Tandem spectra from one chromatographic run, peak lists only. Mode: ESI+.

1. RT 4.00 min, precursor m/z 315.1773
125.0307 (7)
132.1006 (4)
136.9311 (5)
152.0289 (5)
166.1619 (7)
171.0100 (6)
186.1511 (9)
220.9649 (4)
224.1244 (5)
234.9909 (10)
255.8633 (6)
257.1254 (9)
273.1010 (5)
277.1826 (4)
280.2318 (6)
315.1739 (100)

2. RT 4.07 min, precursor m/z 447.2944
89.0582 (2)
97.1055 (2)
133.0841 (2)
149.0232 (2)
175.0865 (1)
177.1094 (3)
189.1198 (2)
193.0519 (3)
237.0748 (2)
259.1640 (1)
269.1242 (1)
404.1175 (1)
427.2374 (8)
427.7407 (3)
428.2677 (3)
444.7685 (2)
445.1613 (2)
447.2928 (100)

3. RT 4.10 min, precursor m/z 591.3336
80.0549 (5)
89.0582 (8)
124.0798 (7)
133.0826 (14)
134.0883 (6)
146.0913 (7)
155.0982 (6)
177.1123 (18)
188.1038 (11)
221.1430 (6)
230.0873 (5)
265.1692 (7)
348.2344 (5)
350.1642 (6)
370.1652 (5)
577.7560 (5)
589.3398 (5)
591.3317 (100)

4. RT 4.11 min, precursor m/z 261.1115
95.0489 (6)
116.0709 (7)
132.9685 (4)
136.9242 (6)
209.1763 (6)
237.0250 (3)
238.9201 (4)
239.0617 (8)
241.2016 (6)
249.1865 (6)
258.9366 (3)
261.1107 (100)

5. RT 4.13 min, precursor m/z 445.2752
99.1171 (10)
121.0937 (9)
133.0855 (9)
194.1077 (9)
211.1760 (7)
232.1335 (13)
265.1431 (6)
267.0027 (7)
313.2022 (7)
387.0723 (7)
401.1353 (7)
413.2831 (13)
427.2484 (6)
440.1184 (7)
443.2014 (15)
443.2325 (11)
443.6903 (9)
445.2730 (100)

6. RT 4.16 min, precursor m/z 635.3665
87.0437 (6)
113.0607 (7)
115.0739 (10)
133.0895 (18)
144.0760 (9)
146.0958 (6)
155.0993 (18)
177.1074 (10)
199.1300 (9)
201.1281 (6)
206.0901 (6)
221.1439 (13)
243.1516 (12)
265.1594 (7)
302.1892 (10)
323.8594 (7)
632.3603 (10)
635.3625 (100)

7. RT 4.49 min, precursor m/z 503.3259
120.9850 (11)
147.0872 (10)
185.0493 (10)
192.0881 (9)
201.1334 (9)
233.9137 (8)
255.0047 (8)
322.6935 (16)
323.1726 (8)
325.1753 (8)
357.1650 (8)
361.2910 (9)
393.2785 (9)
401.1634 (8)
457.5430 (8)
473.3224 (11)
481.1232 (9)
503.3203 (100)

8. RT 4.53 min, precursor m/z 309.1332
87.0442 (6)
95.0742 (5)
107.0877 (5)
111.0850 (8)
130.9935 (6)
131.0714 (8)
137.9649 (7)
167.0666 (5)
175.1282 (6)
175.1531 (5)
185.0300 (6)
193.1572 (5)
204.8846 (5)
247.2436 (6)
251.1685 (6)
294.9429 (5)
307.3449 (7)
309.1306 (100)

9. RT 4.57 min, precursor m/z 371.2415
79.0536 (6)
107.0866 (8)
136.9219 (7)
177.1252 (10)
200.9819 (10)
202.9521 (6)
205.8645 (7)
237.1504 (16)
268.8689 (6)
271.0401 (6)
297.1831 (8)
344.9865 (6)
348.0117 (10)
351.2064 (6)
363.6932 (8)
369.2071 (12)
369.2317 (13)
371.2393 (100)

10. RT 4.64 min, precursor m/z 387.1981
93.0718 (9)
97.0628 (10)
99.9854 (8)
107.0479 (9)
133.1005 (16)
181.1196 (9)
207.1160 (8)
207.1417 (7)
304.9969 (10)
364.9117 (7)
367.2294 (9)
367.9944 (7)
368.1806 (9)
372.2713 (6)
385.0639 (6)
385.2214 (7)
385.2788 (10)
387.1974 (100)

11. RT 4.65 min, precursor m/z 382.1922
79.0528 (12)
93.0717 (8)
116.9755 (7)
121.0980 (25)
143.1078 (11)
144.1058 (7)
161.1349 (28)
179.1419 (13)
202.1299 (8)
261.1486 (16)
269.1097 (7)
280.1310 (6)
321.1659 (58)
323.1459 (15)
336.2983 (7)
341.0256 (7)
365.3180 (7)
382.1901 (100)

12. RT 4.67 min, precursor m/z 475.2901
85.0641 (68)
121.1007 (60)
221.1540 (54)
241.1707 (60)
242.1869 (52)
262.9122 (62)
279.1255 (52)
283.1767 (58)
353.2321 (68)
372.1906 (52)
375.4356 (48)
407.0923 (68)
417.2820 (58)
427.0834 (54)
432.5169 (100)
456.3265 (48)
459.2829 (62)
459.5383 (48)

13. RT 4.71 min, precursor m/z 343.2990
119.0872 (10)
154.0858 (7)
161.1372 (12)
207.0610 (9)
209.1311 (8)
211.0736 (6)
216.9167 (8)
240.2312 (100)
241.2379 (8)
283.1568 (7)
291.1970 (9)
325.2552 (11)
331.2252 (6)
341.1212 (9)
341.1614 (6)
341.2227 (21)
341.6916 (7)
343.2945 (11)

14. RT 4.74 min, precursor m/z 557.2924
87.0386 (3)
113.0553 (3)
124.0816 (5)
171.1448 (4)
181.0462 (4)
217.1327 (4)
231.0852 (3)
242.9945 (4)
355.2512 (4)
389.1727 (4)
389.2048 (4)
409.1746 (4)
439.1992 (4)
495.3176 (5)
509.1808 (5)
514.3045 (4)
535.0855 (4)
557.2898 (100)

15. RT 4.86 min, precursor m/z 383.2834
171.1382 (100)
172.1416 (13)
365.2529 (9)

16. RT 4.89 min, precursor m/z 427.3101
133.0863 (3)
171.1380 (100)
172.1410 (9)
409.2807 (16)
410.2839 (4)

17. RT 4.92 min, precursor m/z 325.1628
81.0679 (5)
95.0167 (5)
119.0917 (4)
123.0815 (3)
124.0804 (4)
124.1209 (3)
133.0684 (6)
141.1236 (3)
157.1010 (6)
208.8911 (4)
237.1550 (4)
251.0206 (4)
263.1559 (7)
265.1368 (9)
266.1497 (9)
292.0499 (5)
323.1887 (23)
325.1645 (100)

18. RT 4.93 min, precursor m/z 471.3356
89.0604 (4)
133.0851 (4)
171.1378 (100)
172.1406 (11)
453.3069 (15)
454.3128 (4)
471.3363 (4)

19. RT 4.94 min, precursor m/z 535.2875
80.0561 (2)
123.0801 (3)
147.0854 (2)
159.1125 (2)
188.9987 (2)
201.1109 (2)
205.9902 (2)
217.1588 (2)
234.1945 (2)
346.1737 (3)
353.2191 (2)
357.2559 (2)
439.2685 (4)
479.2415 (2)
490.8013 (2)
511.1052 (2)
533.2980 (9)
535.2891 (100)

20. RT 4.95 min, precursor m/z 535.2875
133.0877 (3)
145.1061 (4)
171.1419 (4)
182.0626 (2)
363.1628 (7)
429.2770 (2)
445.2419 (2)
487.3188 (3)
489.2638 (3)
532.3047 (3)
533.2935 (100)
535.2864 (52)

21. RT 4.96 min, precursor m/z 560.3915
89.0597 (4)
133.0865 (5)
171.1381 (100)
172.1423 (9)
177.1122 (4)
419.2277 (2)
541.3588 (22)
542.3647 (4)
558.3851 (42)
560.3854 (2)

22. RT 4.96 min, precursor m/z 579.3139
89.0578 (3)
171.1381 (7)
172.1459 (4)
273.2293 (2)
401.2874 (3)
407.1860 (4)
408.1922 (3)
474.6938 (3)
475.2942 (4)
483.2986 (5)
535.2792 (3)
545.7688 (2)
575.3145 (3)
576.3355 (3)
577.1368 (2)
577.2336 (3)
577.3181 (81)
579.3120 (100)

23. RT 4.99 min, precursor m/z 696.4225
171.1390 (2)
551.3054 (4)
696.4228 (100)

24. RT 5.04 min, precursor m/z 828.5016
149.1339 (2)
171.1330 (3)
172.1423 (3)
218.1049 (3)
383.9650 (2)
495.7448 (3)
498.1857 (2)
528.1085 (2)
551.3219 (3)
677.6779 (2)
683.3882 (2)
684.3909 (2)
709.3990 (3)
817.1295 (2)
824.5461 (5)
825.5709 (2)
825.9325 (2)
828.4998 (100)

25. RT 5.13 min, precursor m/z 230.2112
85.1059 (5)
98.1049 (3)
108.0399 (3)
190.0677 (3)
202.2173 (15)
203.2205 (8)
212.1996 (9)
212.2381 (3)
213.2076 (4)
230.2133 (100)

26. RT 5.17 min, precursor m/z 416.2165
107.0874 (3)
117.0694 (2)
119.0853 (100)
120.0897 (11)
133.0649 (2)
135.0820 (12)
281.1376 (2)
416.2109 (5)

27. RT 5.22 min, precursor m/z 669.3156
92.0417 (5)
131.0711 (5)
153.1305 (7)
159.1172 (4)
201.9740 (5)
208.9908 (5)
270.8389 (5)
321.1488 (6)
323.2761 (6)
329.2578 (4)
339.1695 (4)
343.1336 (9)
357.1472 (100)
358.1485 (32)
359.1450 (8)
487.3313 (5)
610.4053 (5)
665.3554 (4)

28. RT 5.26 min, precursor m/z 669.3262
103.0762 (3)
117.0737 (3)
133.0852 (9)
171.1168 (4)
180.1528 (4)
222.1226 (4)
298.1690 (3)
357.0755 (3)
357.1486 (100)
358.1483 (26)
359.1556 (6)
550.2858 (5)
589.3525 (3)
609.4658 (3)
644.3318 (4)
666.3074 (3)
667.3337 (3)
669.3218 (15)

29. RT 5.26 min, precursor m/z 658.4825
89.0574 (12)
115.0739 (34)
116.0778 (14)
117.0899 (100)
118.0924 (11)
141.0901 (9)
175.1324 (70)
177.1148 (17)
197.1353 (9)
199.1848 (10)
233.1749 (47)
291.2196 (29)
357.1471 (10)
367.1538 (11)
401.3084 (10)
491.8048 (11)
655.2850 (9)
655.3162 (15)

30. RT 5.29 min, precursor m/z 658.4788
87.0437 (8)
101.1008 (8)
117.0909 (100)
157.0963 (19)
175.1339 (78)
176.1346 (18)
185.1522 (10)
242.2989 (13)
291.2274 (8)
335.1738 (15)
349.1830 (15)
442.8401 (12)
459.2415 (11)
641.3518 (13)
655.3015 (12)
655.3662 (11)
656.2833 (23)
656.4498 (8)

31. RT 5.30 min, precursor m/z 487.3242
95.0840 (10)
125.0976 (8)
142.0756 (8)
149.0990 (8)
181.0015 (7)
187.1454 (9)
215.1849 (7)
379.2640 (8)
383.1550 (8)
385.1178 (8)
405.1590 (8)
413.2456 (8)
419.1733 (20)
421.1353 (9)
426.1324 (15)
427.1438 (8)
444.1525 (7)
487.3224 (100)

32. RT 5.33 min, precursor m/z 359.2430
138.1359 (8)
181.1593 (9)
293.1698 (9)
297.2210 (8)
336.2347 (9)
341.2563 (7)
357.1445 (60)
359.2410 (100)

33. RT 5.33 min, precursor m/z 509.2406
81.0678 (8)
95.0881 (9)
164.1537 (9)
183.1183 (8)
235.1703 (9)
252.0800 (9)
269.2187 (7)
342.0739 (8)
360.0562 (9)
389.1890 (16)
393.1568 (11)
421.1367 (8)
449.2129 (13)
451.2602 (19)
466.1464 (9)
479.2418 (8)
485.1504 (9)
509.2376 (100)

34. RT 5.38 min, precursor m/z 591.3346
89.0589 (2)
118.0845 (4)
129.0651 (3)
147.1165 (2)
197.0779 (2)
216.1019 (3)
273.1801 (3)
307.7219 (3)
309.2749 (3)
337.2360 (2)
349.2316 (3)
413.2565 (3)
415.2437 (3)
433.7516 (4)
481.2507 (3)
535.2517 (4)
588.3786 (4)
591.3345 (100)

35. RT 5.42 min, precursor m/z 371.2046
91.0553 (2)
122.0318 (1)
135.1178 (1)
169.1279 (1)
180.9694 (1)
210.0926 (1)
212.9178 (1)
232.1100 (1)
247.9342 (1)
249.1940 (2)
251.2006 (1)
252.0990 (1)
317.9815 (1)
327.2004 (1)
337.2649 (1)
339.7171 (1)
346.2121 (2)
371.2044 (100)

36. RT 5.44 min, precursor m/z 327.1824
83.0856 (3)
91.0534 (5)
93.0704 (3)
107.0827 (3)
119.0863 (3)
129.0634 (3)
133.0993 (4)
145.0615 (3)
171.0082 (4)
185.0297 (6)
189.1610 (3)
205.0161 (3)
205.1811 (3)
211.0556 (3)
309.0761 (5)
310.9894 (4)
325.1609 (3)
327.1806 (100)

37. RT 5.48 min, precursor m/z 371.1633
115.0458 (12)
121.1025 (8)
131.0835 (11)
132.9602 (11)
135.1208 (8)
167.0636 (8)
179.1004 (9)
194.8974 (10)
203.1778 (8)
206.2006 (8)
230.1021 (8)
231.1153 (10)
317.9862 (10)
328.0926 (10)
328.2043 (8)
347.2057 (19)
349.0112 (21)
371.1616 (100)

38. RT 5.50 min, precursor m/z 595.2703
146.0725 (10)
157.1047 (20)
175.1119 (11)
221.1103 (12)
245.1357 (10)
270.1248 (10)
290.9939 (12)
367.1327 (10)
375.1272 (10)
407.2127 (11)
477.1794 (10)
506.3168 (11)
535.2599 (45)
539.0849 (11)
542.5356 (11)
562.7177 (11)
592.8348 (10)
595.2770 (100)

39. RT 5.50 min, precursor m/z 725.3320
95.0509 (9)
171.1356 (9)
205.8328 (9)
225.1620 (10)
385.1936 (10)
391.1723 (8)
425.2338 (9)
483.2520 (8)
545.2801 (17)
546.2833 (13)
605.2944 (20)
607.2722 (9)
618.7005 (8)
665.3041 (19)
666.2977 (10)
667.2944 (9)
723.4167 (16)
725.3419 (100)

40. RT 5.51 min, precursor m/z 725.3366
107.0685 (11)
117.0684 (10)
307.1101 (12)
313.2203 (12)
485.2594 (15)
545.2651 (12)
570.8544 (10)
605.2948 (15)
639.6652 (14)
665.3198 (32)
666.3250 (16)
667.2869 (12)
722.3640 (11)
723.3151 (13)
723.3632 (13)
723.4241 (11)
723.4542 (11)
725.3441 (100)

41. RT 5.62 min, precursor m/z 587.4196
89.0599 (4)
133.0863 (5)
199.1696 (100)
200.1735 (11)
569.3889 (15)
570.3896 (4)
587.4212 (14)

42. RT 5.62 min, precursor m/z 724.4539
200.1735 (1)
551.3066 (4)
724.4540 (100)

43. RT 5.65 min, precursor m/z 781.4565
133.0859 (5)
171.1434 (4)
188.1068 (5)
200.1716 (8)
323.1930 (4)
371.1578 (4)
407.1795 (3)
435.1075 (3)
587.2685 (5)
601.6358 (3)
663.2937 (4)
694.8926 (4)
723.4507 (5)
777.5001 (9)
778.9551 (3)
779.4318 (7)
779.5237 (9)
781.4534 (100)

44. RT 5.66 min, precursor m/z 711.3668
89.0607 (12)
117.0897 (12)
147.0682 (11)
199.1417 (22)
199.1687 (24)
273.2248 (19)
288.2141 (14)
349.1795 (30)
371.1617 (100)
372.1690 (31)
385.1754 (58)
386.1820 (14)
471.8083 (13)
707.3713 (17)
708.3748 (17)
709.3820 (22)
709.4518 (17)
711.3621 (16)

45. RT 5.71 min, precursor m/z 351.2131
83.0876 (6)
109.0988 (6)
141.1627 (6)
149.1306 (6)
163.1456 (6)
165.0897 (6)
166.0704 (9)
177.1180 (5)
231.1776 (9)
249.1589 (7)
271.1870 (6)
291.1936 (19)
293.1754 (6)
299.1335 (7)
311.1784 (8)
335.2789 (17)
349.1808 (11)
351.2143 (100)

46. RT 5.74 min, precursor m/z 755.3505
129.0699 (8)
171.1216 (6)
185.1303 (5)
253.1951 (12)
453.2625 (5)
455.2421 (9)
524.2474 (5)
531.3152 (5)
588.3043 (5)
633.3079 (7)
635.2973 (11)
693.2969 (5)
693.3455 (13)
695.3347 (23)
752.3455 (6)
752.3990 (6)
753.3694 (59)
755.3481 (100)

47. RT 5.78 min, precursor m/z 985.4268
99.0411 (8)
171.1213 (23)
187.1115 (8)
187.1478 (10)
251.0746 (8)
447.2986 (8)
563.3025 (12)
565.2679 (10)
866.3959 (9)
923.4135 (9)
925.4030 (24)
926.4006 (17)
926.4401 (13)
945.9093 (10)
981.4506 (9)
982.4373 (9)
983.4484 (53)
985.4255 (100)

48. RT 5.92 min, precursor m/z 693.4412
131.0847 (12)
185.1281 (13)
187.1481 (13)
203.1820 (10)
213.1689 (14)
259.1500 (10)
309.1599 (9)
451.8557 (10)
457.2517 (9)
517.2784 (15)
573.3135 (10)
577.2975 (27)
635.3459 (27)
637.3168 (32)
689.4550 (12)
690.4417 (43)
691.4548 (37)
693.4428 (100)

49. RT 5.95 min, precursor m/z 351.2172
85.0643 (6)
123.0041 (7)
123.1128 (5)
137.9687 (6)
191.9956 (6)
209.1923 (4)
227.1934 (8)
228.9757 (5)
267.0492 (4)
291.1958 (5)
303.1043 (4)
309.2121 (4)
315.2070 (7)
335.3000 (4)
335.9067 (6)
349.1910 (10)
351.2123 (100)

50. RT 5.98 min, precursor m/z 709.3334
155.0928 (11)
163.1537 (8)
183.1176 (7)
297.2453 (7)
409.2251 (8)
469.2566 (21)
529.2753 (15)
531.2896 (8)
589.3022 (19)
590.2913 (7)
649.2886 (7)
649.3203 (9)
651.3387 (9)
706.4454 (8)
707.3303 (8)
707.4166 (53)
707.4777 (10)
709.3369 (100)

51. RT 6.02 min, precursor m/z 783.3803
171.1373 (5)
188.1085 (5)
219.1223 (7)
273.1650 (5)
291.2296 (7)
423.2573 (8)
543.2979 (7)
601.3312 (7)
603.3080 (6)
720.3857 (6)
721.3717 (9)
722.3845 (6)
723.3666 (20)
779.3921 (6)
779.4684 (8)
780.3760 (10)
781.3975 (44)
783.3807 (100)

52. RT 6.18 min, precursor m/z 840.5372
227.2009 (3)
228.2045 (2)
639.3594 (3)
836.5832 (1)
837.5005 (6)
838.0050 (5)
838.5028 (2)
840.5374 (100)

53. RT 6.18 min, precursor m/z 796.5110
133.0852 (1)
177.1128 (1)
227.2016 (2)
228.2045 (1)
595.3290 (3)
792.5557 (2)
793.4755 (10)
793.9785 (9)
794.4813 (5)
794.9839 (3)
796.5115 (100)

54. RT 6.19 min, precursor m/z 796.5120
227.2001 (2)
228.2045 (1)
595.3337 (2)
792.5613 (2)
793.4791 (4)
793.9792 (4)
794.4801 (2)
796.5125 (100)

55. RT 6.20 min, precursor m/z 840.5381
133.0870 (1)
227.2016 (2)
228.2056 (1)
639.3590 (2)
836.5903 (2)
837.5051 (3)
838.0134 (3)
838.5068 (2)
840.5383 (100)

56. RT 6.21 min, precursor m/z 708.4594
507.2787 (3)
705.4221 (3)
705.9267 (2)
708.4593 (100)

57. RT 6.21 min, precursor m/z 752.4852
227.2014 (1)
551.3059 (3)
749.4467 (2)
749.9515 (2)
752.4854 (100)

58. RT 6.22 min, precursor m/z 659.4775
89.0599 (7)
133.0858 (6)
177.1123 (3)
227.2010 (100)
228.2044 (17)
463.2517 (4)
641.4467 (11)
642.4519 (4)
659.4786 (18)

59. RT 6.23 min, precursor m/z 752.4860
89.0599 (1)
133.0850 (1)
227.2008 (2)
228.2053 (2)
551.2991 (3)
749.4464 (2)
749.9432 (2)
752.4849 (100)

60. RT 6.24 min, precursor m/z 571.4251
89.0594 (4)
133.0861 (5)
177.1121 (3)
227.2010 (100)
228.2045 (16)
553.3946 (22)
554.3989 (7)
571.4252 (14)

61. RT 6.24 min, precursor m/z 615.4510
89.0595 (5)
133.0859 (5)
177.1129 (3)
227.2012 (100)
228.2039 (17)
597.4221 (13)
598.4249 (5)
615.4514 (14)

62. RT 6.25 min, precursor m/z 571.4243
89.0597 (3)
133.0862 (5)
177.1120 (2)
227.2009 (100)
228.2045 (16)
553.3953 (15)
554.3992 (5)
571.4250 (10)

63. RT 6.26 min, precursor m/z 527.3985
89.0597 (2)
133.0858 (4)
227.2010 (100)
228.2041 (17)
509.3683 (17)
510.3724 (5)
527.3996 (5)

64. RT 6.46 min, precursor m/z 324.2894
81.0678 (8)
95.0884 (19)
104.0433 (11)
109.0987 (6)
111.1196 (12)
121.0985 (6)
155.1305 (10)
161.1344 (6)
179.1467 (9)
179.1734 (7)
203.1786 (9)
283.2540 (8)
293.2093 (8)
307.2876 (5)
308.2660 (12)
322.2461 (6)
324.2925 (100)

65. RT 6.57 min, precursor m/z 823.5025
89.0602 (5)
117.0715 (6)
199.1112 (3)
201.1670 (3)
227.1996 (5)
325.2716 (4)
417.1665 (3)
643.3399 (3)
703.3770 (4)
763.3901 (7)
764.3941 (4)
819.5596 (7)
820.4760 (4)
820.5495 (4)
821.4160 (3)
821.4915 (3)
821.5255 (5)
823.5095 (100)

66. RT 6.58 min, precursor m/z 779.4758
133.0873 (1)
177.1168 (1)
227.1996 (4)
228.2076 (2)
325.2759 (2)
423.2954 (1)
483.3094 (1)
601.3860 (1)
603.3511 (2)
617.3292 (1)
723.3845 (1)
725.4037 (1)
775.5245 (6)
776.4533 (1)
776.5267 (5)
777.4064 (1)
777.5042 (2)
779.4756 (100)

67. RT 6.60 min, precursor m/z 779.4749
133.0856 (4)
159.1213 (3)
177.1101 (4)
227.2053 (5)
271.1597 (3)
477.3460 (3)
483.3070 (4)
559.0286 (3)
567.3277 (3)
579.3090 (3)
603.3502 (3)
663.3735 (4)
775.4692 (7)
775.5350 (5)
776.4456 (3)
777.4723 (7)
777.5394 (5)
779.4758 (100)

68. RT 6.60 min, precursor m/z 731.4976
97.1011 (2)
133.0876 (3)
161.0788 (2)
227.2003 (100)
228.2067 (18)
253.2090 (3)
271.2286 (3)
461.2627 (2)
548.3415 (2)
689.4534 (2)
707.4526 (3)
731.4930 (21)

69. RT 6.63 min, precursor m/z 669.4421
133.0883 (5)
177.1160 (5)
227.2017 (100)
228.2017 (16)
271.2293 (5)
325.2740 (13)
326.2810 (3)
427.2756 (6)
428.2823 (4)
487.3041 (10)
488.3015 (5)
547.3268 (8)
548.3262 (5)
607.3451 (15)
608.3481 (6)
651.4791 (4)
666.3694 (7)
667.3674 (69)

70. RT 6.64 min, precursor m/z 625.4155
227.2000 (11)
227.9267 (2)
243.9434 (2)
245.9379 (4)
246.9231 (2)
247.9345 (2)
269.9382 (2)
289.9448 (3)
331.9536 (3)
393.9698 (3)
413.9762 (2)
455.9910 (3)
475.9939 (4)
477.9880 (4)
540.0054 (8)
558.0184 (3)
622.0284 (100)
623.0320 (30)

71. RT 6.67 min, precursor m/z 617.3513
245.9353 (26)
246.9219 (22)
247.9315 (24)
267.9417 (19)
269.9369 (22)
274.9310 (19)
287.9460 (25)
289.9410 (28)
290.9270 (20)
331.9531 (32)
393.9692 (31)
413.9784 (23)
455.9901 (18)
475.9923 (24)
477.9885 (24)
540.0081 (59)
558.0182 (21)
617.3527 (100)

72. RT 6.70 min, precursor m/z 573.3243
89.0607 (6)
133.0844 (10)
133.1044 (6)
161.1255 (3)
177.1107 (4)
221.1252 (2)
227.2010 (5)
251.1284 (3)
255.2321 (9)
319.1310 (2)
331.2659 (3)
391.2749 (3)
439.3128 (4)
499.3190 (5)
501.2924 (6)
570.3533 (3)
571.4580 (2)
573.3234 (100)

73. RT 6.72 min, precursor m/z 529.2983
89.0610 (3)
210.1192 (2)
255.2326 (22)
256.2360 (8)
271.1804 (2)
275.1078 (2)
303.1027 (2)
313.1630 (2)
457.2766 (14)
458.2744 (3)
459.2844 (2)
509.4033 (2)
522.3476 (2)
526.3568 (4)
526.4271 (2)
526.8289 (3)
527.3284 (3)
529.2987 (100)

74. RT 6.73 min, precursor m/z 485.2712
89.0597 (18)
95.0840 (3)
118.0935 (2)
134.0856 (3)
183.0558 (2)
188.0999 (4)
205.0453 (3)
211.1760 (3)
221.0940 (3)
255.2328 (46)
256.2361 (8)
283.1743 (4)
337.2244 (3)
373.2029 (4)
413.2530 (16)
414.2510 (6)
478.3170 (4)
485.2757 (100)

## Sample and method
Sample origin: Homo sapiens
MS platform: maXis
Preparation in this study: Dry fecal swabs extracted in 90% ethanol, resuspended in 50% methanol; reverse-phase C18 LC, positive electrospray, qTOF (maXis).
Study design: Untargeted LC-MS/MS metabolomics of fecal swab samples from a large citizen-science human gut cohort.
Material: feces
Extract: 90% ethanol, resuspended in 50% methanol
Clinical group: unhealthy (not otherwise specified)
Study: AmericanGut3K dataset
Keywords: Fecal
